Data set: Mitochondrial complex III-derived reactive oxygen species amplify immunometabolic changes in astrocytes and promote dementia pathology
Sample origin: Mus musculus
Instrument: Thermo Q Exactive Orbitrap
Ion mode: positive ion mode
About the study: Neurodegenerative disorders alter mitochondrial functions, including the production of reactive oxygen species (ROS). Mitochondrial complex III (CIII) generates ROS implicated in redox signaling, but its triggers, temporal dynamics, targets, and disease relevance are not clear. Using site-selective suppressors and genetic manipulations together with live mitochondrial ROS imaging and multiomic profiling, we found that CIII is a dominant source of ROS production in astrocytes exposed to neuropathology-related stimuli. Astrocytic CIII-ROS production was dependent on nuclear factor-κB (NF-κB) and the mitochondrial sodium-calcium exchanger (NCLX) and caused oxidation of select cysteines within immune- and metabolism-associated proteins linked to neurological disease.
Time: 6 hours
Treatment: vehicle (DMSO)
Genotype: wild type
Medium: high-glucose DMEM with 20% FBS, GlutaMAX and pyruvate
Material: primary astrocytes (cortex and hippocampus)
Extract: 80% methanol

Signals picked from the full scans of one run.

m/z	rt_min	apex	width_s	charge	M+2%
466.117	8.92	1.5e5	19	-	-
587.169	8.92	1.4e5	16	-	-
226.045	8.92	1.4e5	18	-	-
114.558	8.92	1.0e5	17	-	-
444.134	8.92	9.7e4	16	-	-
588.662	8.92	6.8e4	7	-	-
293.576	8.92	6.2e4	12	-	-
482.090	8.92	6.2e4	13	-	-
227.076	8.92	6.1e4	33	-	-
497.120	8.92	5.3e4	6	-	-
587.659	8.92	5.2e4	8	-	-
323.081	8.92	4.5e4	18	-	-
104.113	8.94	3.9e5	7	-	-
647.177	8.94	2.2e5	12	1	32
166.048	8.94	1.3e5	73	-	-
396.097	8.94	1.0e5	14	-	-
487.139	8.94	9.1e4	8	-	-
116.143	8.94	7.3e4	86	-	-
266.068	8.94	5.1e4	18	-	-
127.039	8.94	5.0e4	20	-	-
137.060	8.94	4.8e4	13	-	-
668.137	8.94	4.4e4	8	-	-
565.187	8.96	5.3e5	12	1	16
227.069	8.96	4.1e5	109	-	-
304.087	8.96	3.6e5	23	-	-
264.071	8.96	2.7e5	16	-	-
181.028	8.96	2.4e5	166	-	-
327.079	8.96	2.0e5	26	-	-
266.120	8.96	1.7e5	13	-	-
564.176	8.96	1.5e5	12	-	-
185.045	8.96	1.4e5	28	-	-
768.229	8.96	1.2e5	8	1	58
445.146	8.96	1.1e5	16	-	-
396.599	8.96	9.3e4	8	-	-
507.129	8.96	8.8e4	13	-	-
121.065	8.96	8.4e4	14	-	-
164.070	8.96	7.6e4	19	-	-
549.062	8.96	7.1e4	7	-	-
577.179	8.96	5.9e4	7	-	-
266.108	8.96	5.6e4	17	-	-
308.046	8.96	5.6e4	27	-	-
195.011	8.96	5.4e4	16	-	-
407.051	8.96	4.8e4	7	-	-
119.049	8.98	5.0e5	16	-	-
261.144	8.98	4.1e5	17	1	-
142.035	8.98	2.9e5	126	1	-
223.107	8.98	2.0e5	16	-	-
118.065	8.98	1.9e5	17	-	-
526.125	8.98	1.6e5	14	1	46
486.138	8.98	1.3e5	10	2	-
528.104	8.98	1.2e5	14	-	-
123.040	8.98	1.2e5	104	-	-
649.154	8.98	1.2e5	13	1	48
394.592	8.98	1.2e5	12	-	-
484.114	8.98	9.6e4	17	1	26
260.073	8.98	9.3e4	13	-	-
486.093	8.98	8.0e4	8	-	-
324.092	8.98	7.9e4	11	-	-
588.173	8.98	7.2e4	6	-	-
326.056	8.98	6.9e4	21	-	-
286.103	8.98	6.9e4	12	-	-
311.038	8.98	5.7e4	28	-	-
729.164	8.98	5.4e4	13	-	-
405.072	8.98	5.3e4	22	2	-
301.016	8.98	4.7e4	15	-	-
325.073	8.98	4.4e4	14	-	-
140.001	8.98	4.3e4	7	-	-
728.157	8.98	4.0e4	11	-	-
328.036	8.98	4.0e4	11	-	-
147.044	9.00	4.4e5	16	1	-
144.048	9.00	3.7e5	26	-	-
217.154	9.00	3.2e5	16	-	-
125.025	9.00	1.8e5	145	-	-
126.021	9.00	1.7e5	129	-	-
144.102	9.00	1.6e5	23	-	-
183.078	9.00	1.3e5	16	-	-
206.102	9.00	1.1e5	11	-	-
391.101	9.00	1.0e5	10	-	-
485.634	9.00	8.8e4	12	-	-
608.114	9.00	5.8e4	15	-	-
107.049	9.00	5.5e4	13	-	-
219.026	9.00	5.5e4	13	-	-
530.083	9.00	5.4e4	18	-	-
762.590	9.00	5.2e4	4	-	-
277.051	9.00	5.0e4	21	-	-
426.150	9.00	4.9e4	17	-	-
530.102	9.00	4.7e4	23	-	-
345.051	9.00	4.3e4	13	-	-
350.092	9.00	4.3e4	7	-	-
467.072	9.00	4.1e4	8	-	-
214.056	9.00	4.1e4	14	-	-
140.107	9.00	3.8e4	80	-	-
182.073	9.02	2.0e5	13	-	-
286.053	9.02	1.6e5	24	-	-
222.054	9.02	1.2e5	65	-	-
150.058	9.02	1.2e5	45	-	-
406.095	9.02	1.1e5	18	-	-
386.077	9.02	1.1e5	24	1	-
244.094	9.02	8.3e4	10	-	-
104.097	9.02	7.2e4	7	-	-
125.027	9.02	5.9e4	95	-	-
468.081	9.02	5.3e4	11	-	-
335.073	9.02	4.3e4	11	-	-
467.118	9.02	4.2e4	18	-	-
589.164	9.02	4.1e4	10	-	-
342.043	9.02	3.9e4	9	-	-
228.097	9.04	3.9e5	11	1	-
173.092	9.04	1.8e5	10	-	-
388.057	9.04	1.5e5	27	1	-
209.078	9.04	1.4e5	151	-	-
156.102	9.04	7.5e4	16	-	-
325.132	9.04	5.5e4	16	-	-
137.071	9.04	4.7e4	49	-	-
215.157	9.04	4.5e4	19	-	-
277.089	9.04	4.2e4	7	-	-
167.055	9.06	3.2e5	135	-	-
390.036	9.06	8.7e4	29	-	-
228.072	9.06	5.4e4	29	-	-
307.025	9.06	5.1e4	17	-	-
306.085	9.06	5.1e4	24	-	-
143.018	9.06	4.4e4	19	-	-
531.407	9.06	3.9e4	37	-	-
285.042	9.08	4.0e5	29	1	13
427.054	9.08	1.4e5	32	1	-
267.127	9.08	1.2e5	18	-	-
236.037	9.08	6.4e4	18	-	-
123.079	9.08	4.3e4	26	-	-
144.032	9.08	3.9e4	25	-	-
348.038	9.11	1.1e5	34	-	-
161.092	9.11	7.3e4	14	-	-
392.033	9.11	3.9e4	27	-	-
487.062	9.13	5.3e4	15	-	-
143.081	9.13	4.3e4	43	-	-
153.066	9.13	4.3e4	35	-	-
177.087	9.15	1.1e5	11	-	-
244.129	9.15	6.8e4	11	-	-
299.117	9.15	4.4e4	15	-	-
445.052	9.15	4.1e4	12	-	-
203.183	9.15	3.9e4	34	-	-
165.058	9.17	1.2e5	22	-	-
357.212	9.17	8.6e4	18	-	-
118.081	9.17	5.7e4	10	-	-
152.037	9.17	4.3e4	10	-	-
306.028	9.19	1.1e5	31	1	37
100.112	9.19	5.4e4	32	-	-
171.089	9.19	4.9e4	11	-	-
141.051	9.19	4.4e4	34	-	-
139.086	9.19	4.2e4	138	-	-
157.061	9.21	1.6e5	12	-	-
361.083	9.21	1.3e5	14	1	-
199.041	9.21	6.5e4	29	-	-
224.112	9.21	5.2e4	19	-	-
269.010	9.21	5.1e4	29	-	-
183.028	9.21	4.6e4	26	-	-
181.031	9.21	4.5e4	20	-	-
386.129	9.21	4.1e4	16	-	-
176.139	9.23	3.6e5	34	-	-
210.100	9.23	1.7e5	40	-	-
118.082	9.23	7.3e4	9	-	-
87.044	9.23	6.1e4	14	-	-
206.087	9.23	5.4e4	26	-	-
121.068	9.23	4.6e4	16	-	-
324.026	9.23	4.2e4	24	-	-
432.008	9.23	4.1e4	26	-	-
350.018	9.25	6.3e4	31	-	-
100.076	9.27	3.1e5	27	-	-
132.065	9.27	1.6e5	18	-	-
241.041	9.27	5.8e4	16	-	-
203.102	9.27	5.2e4	15	-	-
282.068	9.29	3.2e5	18	1	17
197.089	9.29	1.2e5	14	-	-
227.087	9.29	6.8e4	26	-	-
111.092	9.29	5.0e4	40	-	-
147.076	9.31	2.0e5	13	-	-
328.072	9.31	6.6e4	24	-	-
247.078	9.31	6.0e4	10	-	-
204.123	9.31	5.6e4	40	-	-
363.099	9.33	3.3e5	13	1	13
309.041	9.33	2.2e5	26	-	-
118.090	9.33	7.9e4	34	-	-
263.023	9.33	6.5e4	15	-	-
345.026	9.33	4.9e4	18	-	-
447.069	9.33	4.7e4	11	-	-
385.068	9.33	4.5e4	13	-	-
262.077	9.33	4.3e4	21	-	-
300.104	9.33	4.2e4	11	-	-
284.135	9.33	4.2e4	11	-	-
182.078	9.33	4.1e4	18	-	-
387.134	9.35	2.5e5	11	1	15
240.095	9.35	2.2e5	10	-	-
385.081	9.35	1.3e5	13	-	-
165.058	9.35	9.3e4	31	-	-
493.073	9.35	7.3e4	11	1	-
330.051	9.35	6.1e4	18	-	-
203.015	9.35	6.0e4	16	-	-
409.116	9.35	5.0e4	13	-	-
194.048	9.35	4.8e4	18	-	-
127.050	9.38	2.7e5	11	-	-
429.070	9.38	8.6e4	16	1	26
349.047	9.38	8.2e4	18	1	22
304.050	9.38	8.1e4	20	-	-
369.061	9.38	7.5e4	16	1	-
351.026	9.38	7.5e4	20	1	43
409.103	9.38	6.8e4	11	1	-
471.104	9.38	6.7e4	11	1	-
303.032	9.38	5.8e4	19	-	-
221.042	9.38	5.6e4	13	-	-
201.087	9.38	4.9e4	11	-	-
184.056	9.38	4.8e4	31	-	-
165.061	9.38	4.4e4	29	-	-
469.124	9.38	4.2e4	14	-	-
169.133	9.38	4.0e4	37	-	-
369.049	9.40	9.4e4	18	-	-
347.067	9.40	7.6e4	21	-	-
384.149	9.40	4.5e4	14	-	-
117.066	9.40	4.4e4	30	-	-
327.038	9.40	3.9e4	18	-	-
155.081	9.42	5.1e4	35	-	-
457.111	9.44	7.1e4	16	-	-
249.001	9.46	4.4e4	33	-	-
128.953	9.48	6.1e4	29	-	-
189.087	9.48	4.2e4	21	-	-
247.004	9.50	2.4e5	34	-	-
194.117	9.50	2.0e5	48	-	-
88.076	9.50	7.6e4	148	-	-
112.076	9.50	5.3e4	34	-	-
177.087	9.50	5.0e4	13	-	-
103.086	9.52	3.0e5	48	-	-
276.144	9.54	1.4e5	10	-	-
116.107	9.54	8.5e4	25	-	-
166.107	9.54	4.5e4	41	-	-
262.977	9.54	4.1e4	28	-	-
159.076	9.56	7.9e4	25	-	-
183.043	9.56	5.8e4	12	-	-
165.001	9.56	5.5e4	14	-	-
141.066	9.56	5.5e4	34	-	-
150.112	9.56	4.2e4	30	-	-
148.097	9.59	5.4e5	36	1	-
247.140	9.59	3.7e5	14	1	-
225.021	9.59	1.7e5	35	-	-
427.054	9.59	8.9e4	11	1	30
450.057	9.59	7.2e4	11	-	-
174.087	9.59	7.1e4	15	-	-
367.033	9.59	7.0e4	11	1	-
307.012	9.59	5.4e4	11	-	-
158.165	9.59	5.3e4	37	-	-
407.052	9.59	5.3e4	10	-	-
246.181	9.59	4.5e4	11	-	-
409.031	9.59	4.4e4	12	-	-
270.148	9.59	4.2e4	15	-	-
233.063	9.61	2.9e5	16	-	-
388.057	9.61	1.8e5	14	-	-
328.036	9.61	6.8e4	11	-	-
345.051	9.61	6.2e4	9	-	-
391.038	9.61	5.4e4	10	-	-
390.054	9.61	5.1e4	9	-	-
393.117	9.61	4.8e4	7	-	-
368.085	9.61	4.6e4	10	-	-
149.027	9.61	4.2e4	9	-	-
529.073	9.61	4.1e4	9	-	-
190.107	9.63	1.9e5	27	-	-
266.035	9.63	1.7e5	14	1	35
326.056	9.63	1.4e5	11	-	-
188.035	9.63	1.4e5	10	-	-
390.036	9.63	1.2e5	14	-	-
239.139	9.63	6.9e4	45	-	-
165.113	9.63	6.8e4	56	-	-
465.093	9.63	6.2e4	9	-	-
202.068	9.63	6.1e4	12	-	-
487.062	9.63	4.6e4	10	-	-
193.064	9.63	4.0e4	7	-	-
407.135	9.63	3.9e4	16	-	-
304.056	9.65	2.3e5	10	2	-
273.107	9.65	1.7e5	15	-	-
198.089	9.65	1.1e5	9	-	-
405.072	9.65	1.1e5	10	-	-
467.073	9.65	1.1e5	10	-	-
301.016	9.65	1.1e5	14	-	-
305.055	9.65	1.0e5	7	2	-
335.056	9.65	7.7e4	8	-	-
342.043	9.65	7.3e4	11	-	-
151.096	9.65	6.7e4	49	-	-
171.076	9.65	5.3e4	11	-	-
344.133	9.65	5.2e4	10	-	-
230.140	9.65	5.0e4	39	-	-
322.999	9.65	4.6e4	11	-	-
203.040	9.67	4.3e5	13	-	-
323.082	9.67	3.2e5	13	-	-
180.086	9.67	2.6e5	36	-	-
390.105	9.67	2.4e5	8	-	-
307.025	9.67	2.4e5	10	-	-
294.070	9.67	2.2e5	8	2	-
223.553	9.67	2.2e5	10	2	-
244.066	9.67	1.7e5	16	-	-
162.076	9.67	1.7e5	18	-	-
280.043	9.67	1.7e5	12	-	-
394.087	9.67	1.6e5	7	2	-
407.075	9.67	1.3e5	7	-	-
395.086	9.67	1.1e5	7	-	-
386.078	9.67	1.0e5	12	-	-
194.084	9.67	9.3e4	15	-	-
342.059	9.67	8.2e4	8	2	-
224.551	9.67	6.8e4	5	-	-
406.072	9.67	6.4e4	9	-	-
126.066	9.67	6.3e4	26	-	-
468.073	9.67	5.5e4	9	-	-
389.058	9.67	5.4e4	11	-	-
786.599	9.67	5.3e4	13	-	-
279.101	9.67	4.6e4	6	-	-
283.085	9.67	4.6e4	7	-	-
276.191	9.69	4.0e5	10	-	-
383.103	9.69	3.9e5	13	1	18
250.050	9.69	3.0e5	11	-	-
406.131	9.69	2.9e5	12	-	-
443.124	9.69	2.2e5	12	-	-
383.115	9.69	2.1e5	7	-	-
219.026	9.69	1.7e5	11	-	-
233.082	9.69	1.4e5	7	-	-
419.080	9.69	9.8e4	8	-	-
393.297	9.69	9.5e4	15	-	-
147.022	9.69	9.0e4	10	-	-
481.080	9.69	8.7e4	11	-	-
143.018	9.69	8.5e4	13	-	-
353.044	9.69	8.1e4	7	-	-
201.560	9.69	7.9e4	8	-	-
282.040	9.69	7.8e4	8	-	-
102.091	9.69	7.1e4	21	-	-
90.091	9.69	7.0e4	45	-	-
306.084	9.69	6.7e4	10	-	-
145.097	9.69	5.8e4	34	-	-
134.117	9.69	5.0e4	21	-	-
127.086	9.69	4.9e4	55	-	-
115.086	9.69	4.2e4	48	-	-
175.119	9.71	3.4e5	11	-	-
282.086	9.71	3.4e5	7	2	-
342.575	9.71	3.0e5	5	-	-
212.568	9.71	3.0e5	8	-	-
202.180	9.71	2.8e5	84	-	-
335.094	9.71	2.6e5	9	-	-
286.139	9.71	2.4e5	9	-	-
350.101	9.71	2.2e5	10	-	-
222.565	9.71	1.8e5	11	-	-
147.113	9.71	1.6e5	10	-	-
216.066	9.71	1.5e5	11	-	-
290.547	9.71	1.4e5	5	-	-
467.144	9.71	9.6e4	6	-	-
542.133	9.71	9.4e4	7	-	-
223.066	9.71	9.1e4	5	-	-
422.090	9.71	7.7e4	5	-	-
275.103	9.71	7.4e4	6	-	-
392.192	9.71	6.5e4	7	-	-
308.217	9.71	4.9e4	16	-	-
186.034	9.71	4.9e4	30	-	-
523.138	9.71	4.8e4	6	-	-
204.086	9.71	4.6e4	13	-	-
304.087	9.73	5.4e5	17	-	-
468.140	9.73	5.1e5	7	-	-
262.072	9.73	4.4e5	8	2	-
343.075	9.73	3.0e5	7	2	-
242.558	9.73	1.6e5	8	-	-
114.055	9.73	1.6e5	19	-	-
496.118	9.73	1.4e5	8	-	-
202.051	9.73	1.3e5	6	-	-
782.566	9.73	1.1e5	11	1	-
241.129	9.73	9.2e4	7	-	-
140.068	9.73	7.2e4	11	-	-
238.563	9.73	6.9e4	7	-	-
221.570	9.73	6.1e4	14	-	-
281.079	9.75	5.3e5	9	2	-
491.179	9.75	5.2e5	8	-	-
203.139	9.75	4.4e5	19	-	-
300.592	9.75	4.1e5	7	2	-
181.570	9.75	4.1e5	21	2	-
133.073	9.75	3.7e5	5	-	-
251.088	9.75	3.2e5	9	-	-
213.098	9.75	2.0e5	12	-	-
332.145	9.75	1.9e5	5	-	-
427.623	9.75	1.9e5	6	-	-
205.118	9.75	1.8e5	7	-	-
254.399	9.75	1.6e5	5	3	-
311.577	9.75	1.6e5	4	-	-
460.141	9.75	1.2e5	8	-	-
441.129	9.75	1.0e5	5	-	-
307.088	9.75	9.9e4	4	-	-
381.596	9.75	8.9e4	7	-	-
170.062	9.75	8.9e4	8	-	-
378.056	9.75	8.2e4	7	-	-
231.573	9.77	4.2e5	9	-	-
520.163	9.77	3.8e5	14	1	-
440.133	9.77	3.8e5	9	-	-
370.110	9.77	3.5e5	7	2	-
362.083	9.77	2.9e5	16	-	-
70.021	9.77	2.8e5	21	-	-
366.446	9.77	2.7e5	11	-	-
358.791	9.77	2.7e5	12	-	-
366.114	9.77	2.3e5	14	-	-
219.133	9.77	2.3e5	8	-	-
126.055	9.77	2.2e5	288	-	-
264.118	9.77	2.0e5	13	-	-
449.625	9.77	1.9e5	6	-	-
